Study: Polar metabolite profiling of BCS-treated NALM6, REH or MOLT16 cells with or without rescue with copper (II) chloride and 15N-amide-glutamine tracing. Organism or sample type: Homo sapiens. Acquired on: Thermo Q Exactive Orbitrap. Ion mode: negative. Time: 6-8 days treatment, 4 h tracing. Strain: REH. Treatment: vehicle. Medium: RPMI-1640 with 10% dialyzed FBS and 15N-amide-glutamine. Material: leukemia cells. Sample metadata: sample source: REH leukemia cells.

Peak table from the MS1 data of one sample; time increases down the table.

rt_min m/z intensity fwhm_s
0.84 177.080 2.8e5 17
0.84 157.053 2.8e5 17
0.84 147.069 2.7e5 17
0.84 139.053 2.7e5 11
0.84 164.048 2.6e5 20
0.84 159.069 2.6e5 17
0.84 141.032 2.4e5 9
0.84 189.080 2.4e5 17
0.84 126.033 2.4e5 9
0.84 161.048 2.4e5 17
0.84 127.053 2.2e5 18
0.84 191.059 2.2e5 9
0.84 135.069 2.1e5 9
0.84 187.064 2.1e5 17
0.84 178.064 2.0e5 17
0.84 155.048 2.0e5 9
0.84 154.064 1.9e5 9
0.84 168.043 1.8e5 9
0.84 193.074 1.8e5 9
0.84 205.074 1.8e5 8
0.84 176.048 1.6e5 9
0.84 98.036 1.6e5 17
0.84 292.892 1.6e5 3
0.84 137.048 1.6e5 9
0.84 151.064 1.6e5 9
0.84 182.058 1.6e5 8
0.84 180.043 1.6e5 9
0.84 108.058 1.5e5 12
0.89 90.010 1.6e5 23
0.99 232.926 3.2e5 3
1.16 232.926 3.9e5 3
1.41 131.038 1.9e5 8
1.56 131.038 1.7e5 16
1.58 232.926 2.7e5 5
1.59 150.032 1.7e5 35
1.64 834.531 4.4e5 13
1.66 883.536 8.5e5 10
1.66 788.548 7.5e5 15
1.66 747.520 6.5e5 13
1.66 484.307 6.4e5 9
1.66 836.545 5.4e5 13
1.66 861.552 4.3e5 13
1.66 888.569 2.7e5 12
1.66 913.582 2.0e5 13
1.66 534.304 2.0e5 11
1.66 773.535 1.7e5 12
1.66 863.566 1.6e5 13
1.69 786.531 4.2e5 13
1.71 885.552 2.5e6 13
1.71 654.304 1.2e6 12
1.71 325.185 8.2e5 17
1.71 311.170 8.1e5 16
1.71 265.149 6.5e5 16
1.71 766.542 6.4e5 38
1.71 748.528 6.0e5 19
1.71 760.515 5.6e5 13
1.71 812.547 5.0e5 12
1.71 870.589 4.9e5 25
1.71 884.540 4.9e5 12
1.71 838.562 4.4e5 13
1.71 312.292 4.2e5 12
1.71 835.535 3.7e5 12
1.71 764.525 3.7e5 18
1.71 284.260 3.7e5 10
1.71 862.556 3.1e5 10
1.71 857.521 3.0e5 13
1.71 746.514 2.8e5 28
1.71 911.568 2.8e5 10
1.71 742.541 2.6e5 28
1.71 810.532 2.5e5 13
1.71 339.200 2.5e5 13
1.71 814.562 2.4e5 13
1.71 434.310 2.4e5 8
1.71 843.561 2.3e5 26
1.71 854.594 2.3e5 26
1.71 716.525 2.2e5 25
1.71 790.543 2.2e5 13
1.71 626.273 2.1e5 11
1.71 896.604 1.8e5 26
1.71 723.519 1.7e5 19
1.71 282.281 1.7e5 15
1.71 778.561 1.6e5 6
1.71 751.549 1.5e5 16
1.79 227.203 4.4e5 24
1.79 297.154 3.6e5 23
1.79 298.943 2.9e5 7
1.79 279.161 2.2e5 12
1.79 269.249 2.0e5 19
1.79 422.959 1.9e5 7
1.79 698.559 1.7e5 25
1.79 894.587 1.6e5 13
1.81 822.580 2.0e5 23
1.83 422.967 5.1e5 24
1.83 257.990 1.9e5 20
1.86 820.573 1.6e6 45
1.86 309.172 1.6e6 18
1.86 334.018 1.5e6 23
1.86 347.035 1.3e6 23
1.86 846.588 9.7e5 44
1.86 281.249 7.4e5 15
1.86 792.540 7.1e5 25
1.86 274.003 7.0e5 19
1.86 408.981 6.7e5 20
1.86 868.573 5.6e5 23
1.86 447.136 5.1e5 13
1.86 379.033 5.1e5 22
1.86 818.557 5.1e5 25
1.86 391.025 4.8e5 20
1.86 248.081 4.7e5 20
1.86 722.515 4.1e5 25
1.86 107.038 4.0e5 9
1.86 379.028 3.9e5 20
1.86 842.557 3.7e5 42
1.86 224.003 3.5e5 29
1.86 807.597 3.3e5 15
1.86 241.218 3.3e5 18
1.86 844.572 3.0e5 25
1.86 828.578 2.9e5 25
1.86 108.022 2.5e5 7
1.86 528.274 2.4e5 15
1.86 164.048 2.3e5 7
1.86 131.038 2.2e5 23
1.86 795.560 2.2e5 34
1.86 379.040 2.2e5 18
1.86 874.619 2.1e5 23
1.86 872.603 2.0e5 25
1.86 778.562 1.9e5 37
1.86 135.069 1.8e5 7
1.86 804.578 1.8e5 16
1.86 179.059 1.8e5 6
1.86 395.038 1.8e5 2
1.86 229.018 1.8e5 10
1.86 378.813 1.7e5 16
1.86 257.240 1.6e5 16
1.86 866.557 1.6e5 13
1.86 290.991 1.6e5 32
1.88 212.003 2.8e5 31
1.88 168.968 2.7e5 18
1.88 305.019 2.2e5 19
1.88 94.754 1.7e5 20
1.88 105.752 1.6e5 32
1.90 332.007 1.8e6 19
1.90 454.970 1.6e6 20
1.90 335.018 1.6e6 20
1.90 349.009 1.5e6 19
1.90 364.986 1.4e6 20
1.90 374.246 1.2e6 19
1.90 265.029 8.1e5 19
1.90 275.980 5.9e5 19
1.90 335.010 4.8e5 27
1.90 422.974 4.1e5 19
1.90 259.985 3.7e5 20
1.90 420.034 3.4e5 19
1.90 310.175 2.4e5 15
1.90 244.009 2.0e5 19
1.90 422.959 1.9e5 22
1.90 239.130 1.6e5 28
1.91 848.004 1.8e6 19
1.91 180.014 6.1e5 31
1.91 850.002 3.7e5 15
1.91 798.251 2.8e5 18
1.91 107.026 1.7e5 13
1.91 189.080 1.6e5 6
1.91 108.005 1.6e5 34
1.95 277.181 2.6e5 18
1.95 393.023 2.1e5 16
1.96 80.965 1.6e6 20
1.98 152.990 1.8e6 37
1.98 171.141 4.5e5 37
1.98 456.975 4.1e5 18
1.98 794.555 3.6e5 47
1.98 763.563 3.2e5 43
1.98 458.971 2.6e5 12
1.98 228.023 2.5e5 20
1.98 332.976 2.0e5 7
1.98 768.554 2.0e5 6
1.98 482.256 2.0e5 26
1.98 506.979 1.7e5 8
1.98 382.998 1.7e5 17
1.98 422.766 1.6e5 19
2.00 350.985 1.9e5 12
2.00 157.125 1.5e6 32
2.00 849.000 1.3e6 15
2.00 276.988 7.7e5 19
2.00 258.008 7.5e5 10
2.00 806.593 5.6e5 25
2.00 243.017 5.4e5 19
2.00 260.993 5.1e5 19
2.00 485.993 3.8e5 8
2.00 210.042 3.6e5 31
2.00 349.978 2.8e5 20
2.00 336.022 2.3e5 20
2.00 205.161 2.1e5 40
2.00 269.140 2.0e5 6
2.00 639.900 1.8e5 9
2.00 226.008 1.8e5 13
2.00 410.979 1.8e5 19
2.00 829.582 1.7e5 23
2.00 584.358 1.6e5 20
2.05 333.092 7.6e5 26
2.05 192.050 1.0e6 25
2.05 289.102 2.6e5 16
2.05 233.156 2.1e5 40
2.05 158.128 1.6e5 31
2.13 750.546 3.4e5 23
2.13 744.556 2.3e5 47
2.15 272.051 4.4e5 25
2.15 279.045 1.8e5 24
2.17 242.177 1.9e6 21
2.18 316.040 4.9e5 25
2.18 212.013 3.3e5 21
2.20 80.965 1.6e6 40
2.20 391.286 1.3e6 16
2.20 143.109 1.3e6 23
2.20 549.961 1.2e6 8
2.20 302.061 1.1e6 19
2.20 242.053 6.8e5 23
2.20 268.073 5.3e5 16
2.20 272.063 3.8e5 15
2.20 185.970 3.7e5 40
2.20 197.997 3.3e5 18
2.20 151.011 3.0e5 25
2.20 378.023 2.6e5 16
2.20 850.001 2.2e5 7
2.20 228.023 2.1e5 8
2.20 232.926 1.9e5 6
2.20 226.182 1.9e5 19
2.20 254.053 1.9e5 10
2.20 770.056 1.8e5 7
2.22 346.051 2.0e6 20
2.22 457.054 5.3e5 12
2.22 393.982 2.0e5 17
2.27 129.094 4.4e5 25
2.27 228.161 2.8e5 16
2.29 312.056 2.3e5 16
2.29 295.899 2.0e5 14
2.30 185.988 1.6e5 38
2.35 120.022 1.9e5 19
2.37 185.029 4.4e5 15
2.39 646.987 2.3e6 9
2.39 446.972 2.1e6 6
2.40 236.003 2.5e6 7
2.40 161.037 2.4e6 10
2.40 106.042 2.0e6 9
2.40 192.014 1.7e6 10
2.40 277.029 1.5e6 9
2.40 83.025 1.4e6 63
2.40 503.983 1.3e6 3
2.40 126.997 1.2e6 10
2.40 141.984 1.1e6 10
2.40 279.993 9.0e5 6
2.40 703.997 6.1e5 6
2.40 143.981 4.1e5 10
2.40 171.104 4.0e5 26
2.40 206.005 3.8e5 7
2.40 128.994 3.8e5 12
2.40 176.037 3.0e5 12
2.40 560.993 2.8e5 4
2.40 152.048 2.2e5 25
2.40 207.013 1.8e5 12
2.42 334.051 6.5e5 6
2.42 199.977 2.8e6 7
2.42 115.078 1.9e6 7
2.42 125.989 1.2e6 7
2.42 129.058 8.6e5 13
2.42 197.014 5.1e5 7
2.42 95.025 4.7e5 9
2.42 127.987 3.7e5 9
2.42 107.038 3.6e5 9
2.42 107.026 2.9e5 7
2.42 112.042 2.7e5 21
2.42 94.030 2.5e5 7
2.42 108.022 2.0e5 12
2.42 173.120 1.9e5 22
2.42 189.079 1.5e5 12
2.44 518.052 6.5e5 9
2.44 662.060 3.6e5 9
2.44 259.034 2.2e5 21
2.45 475.112 1.3e6 6
2.45 133.042 1.2e6 22
2.45 136.055 8.3e5 4
2.45 107.063 5.3e5 10
2.45 151.053 4.6e5 10
2.45 257.982 3.2e5 4
2.45 134.051 3.1e5 7
2.45 167.048 3.0e5 24
2.45 105.047 2.9e5 21
2.45 497.094 2.7e5 4
2.45 139.053 2.4e5 10
2.45 131.038 2.3e5 12
2.45 175.064 2.2e5 10
2.45 117.048 2.1e5 22
2.46 515.982 5.0e5 9
2.47 661.057 1.1e6 9
2.49 182.988 1.4e6 18
2.49 122.009 9.5e5 6
2.49 220.020 5.1e5 4
2.49 278.013 2.5e5 21
2.49 153.024 2.4e5 24
2.49 217.978 1.7e5 6
2.49 663.056 1.6e5 10
2.52 147.058 4.1e5 37
2.52 136.055 4.1e5 19
2.52 290.991 2.7e5 12
2.52 788.547 1.6e5 13
2.62 147.022 1.3e6 31
2.64 461.042 1.8e6 13
2.64 364.062 1.4e6 21
2.64 192.068 6.4e5 12
2.64 261.938 5.5e5 15
2.64 107.038 4.9e5 6
2.64 134.038 4.8e5 13
2.64 145.054 4.6e5 7
2.64 121.054 4.3e5 6
2.64 131.038 3.5e5 10
2.64 247.073 3.2e5 22
2.64 175.064 3.1e5 7
2.64 108.021 2.6e5 6
2.64 164.048 2.4e5 6
2.64 161.048 2.3e5 6
2.64 818.557 2.3e5 19
2.64 157.088 2.2e5 50
2.64 135.100 2.2e5 15
2.64 138.069 1.9e5 12
2.64 842.558 1.8e5 7
2.64 159.069 1.8e5 12
2.64 149.048 1.8e5 12
2.64 140.037 1.8e5 27
2.64 605.972 1.7e5 17
2.64 160.053 1.7e5 6
2.64 885.551 1.6e5 10
2.64 337.981 1.6e5 10
2.64 147.069 1.6e5 13
2.64 210.024 1.6e5 28
2.64 186.080 1.6e5 6
2.64 179.990 1.6e5 10
2.64 146.038 1.5e5 16
2.67 126.013 5.5e5 21
2.67 101.061 1.9e5 52
2.69 143.073 1.6e5 56
2.72 413.943 4.9e5 11
2.74 189.079 1.8e5 10
2.77 80.965 1.5e6 6
2.77 128.010 1.5e5 21
2.79 310.003 4.5e5 25
2.82 178.985 1.9e5 15
2.86 448.966 3.7e5 30
2.86 154.949 3.2e5 25
2.86 190.056 3.1e5 25
2.86 84.009 2.7e5 15
2.86 232.926 2.3e5 4
2.86 135.064 2.1e5 7
2.86 144.032 2.0e5 34
2.86 179.058 1.7e5 10
2.89 407.002 3.1e5 25
2.91 366.971 1.2e6 20
2.91 398.952 1.7e5 25
2.91 121.031 1.7e6 9
2.94 339.030 4.7e5 22
2.94 198.005 1.6e5 65
2.96 533.993 4.1e5 16
2.96 353.050 3.0e5 19
2.96 548.063 2.2e5 12
2.96 179.990 1.8e5 19
3.01 80.965 1.7e6 15
3.06 397.948 1.2e6 29
3.06 179.993 1.8e5 44
3.06 199.992 1.5e5 24
3.11 564.004 3.1e5 15
3.11 340.014 2.7e5 17
3.11 131.038 2.5e5 4
3.11 157.053 2.5e5 9
3.11 116.027 2.0e5 4
3.16 80.965 1.6e6 48
3.16 202.037 2.0e5 18
3.19 163.053 1.8e5 67
3.21 291.983 1.7e5 28
3.26 321.966 3.2e5 23
3.29 378.989 2.0e6 3
3.29 122.009 1.5e6 18
3.29 290.980 1.1e6 34
3.29 322.981 7.8e5 3
3.29 220.020 7.5e5 3
3.29 186.006 6.4e5 22
3.29 462.900 3.3e5 3
3.29 167.000 2.0e5 13
3.29 182.977 1.9e5 13
3.29 193.063 1.9e5 28
3.31 89.025 1.2e6 28
3.31 161.011 7.3e5 22
3.31 320.974 4.3e5 21
3.31 287.998 2.7e5 28
3.31 87.045 2.4e5 29
3.35 427.172 1.7e5 4
3.36 129.021 2.5e6 15
3.36 396.999 2.3e6 7
3.36 138.988 2.1e6 9
3.36 147.022 1.7e6 53
3.36 161.991 1.2e6 21
3.36 150.991 1.0e6 55
